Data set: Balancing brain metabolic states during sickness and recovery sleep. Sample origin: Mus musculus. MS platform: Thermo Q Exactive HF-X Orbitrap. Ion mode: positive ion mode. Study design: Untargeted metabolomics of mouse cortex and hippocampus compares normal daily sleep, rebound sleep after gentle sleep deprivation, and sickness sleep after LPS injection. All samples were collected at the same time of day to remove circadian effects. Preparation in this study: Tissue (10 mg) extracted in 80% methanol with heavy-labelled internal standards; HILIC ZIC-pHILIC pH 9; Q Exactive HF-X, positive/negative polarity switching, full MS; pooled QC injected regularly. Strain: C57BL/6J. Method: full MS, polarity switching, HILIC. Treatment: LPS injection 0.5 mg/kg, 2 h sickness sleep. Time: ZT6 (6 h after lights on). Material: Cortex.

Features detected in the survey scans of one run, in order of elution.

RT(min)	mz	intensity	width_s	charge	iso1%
18.53	122.081	2.8e6	18	-	-
18.53	178.975	1.0e6	141	-	-
18.55	529.901	3.1e5	140	-	-
18.57	536.883	4.7e5	116	-	-
18.58	194.084	4.8e6	116	-	-
18.58	217.997	4.1e6	60	-	-
18.58	135.101	2.6e6	7	-	-
18.58	213.094	3.6e5	161	-	-
18.62	176.967	6.5e5	30	-	-
18.62	374.904	4.8e5	139	1	15
18.62	352.921	3.5e5	26	-	-
18.64	728.821	5.6e5	51	-	-
18.68	130.050	5.3e6	9	-	-
18.68	158.960	2.4e6	44	-	-
18.68	550.867	8.9e5	139	-	-
18.70	129.091	9.5e5	203	1	10
18.72	176.055	2.5e6	5	-	-
18.72	124.097	2.4e6	155	-	-
18.72	193.992	2.8e5	14	-	-
18.75	372.099	1.3e6	136	-	-
18.75	176.967	6.6e5	18	-	-
18.75	212.089	4.8e5	35	-	-
18.75	392.914	3.4e5	134	-	-
18.75	352.923	3.3e5	29	-	-
18.75	113.059	3.0e5	200	-	-
18.79	176.966	6.3e5	15	-	-
18.79	212.089	4.6e5	26	-	-
18.81	130.050	5.6e6	9	-	-
18.81	904.782	3.2e5	14	-	-
18.83	114.066	4.6e6	10	-	-
18.83	176.991	5.3e5	54	-	-
18.87	122.081	2.4e6	10	-	-
18.87	259.966	7.7e5	104	-	-
18.88	239.138	2.9e6	149	-	-
18.88	728.805	5.6e5	112	-	-
18.88	176.951	5.0e5	12	-	-
18.90	176.055	4.9e6	10	-	-
18.90	552.856	1.4e6	90	-	-
18.90	376.892	1.2e6	92	-	-
18.90	904.770	3.8e5	116	-	-
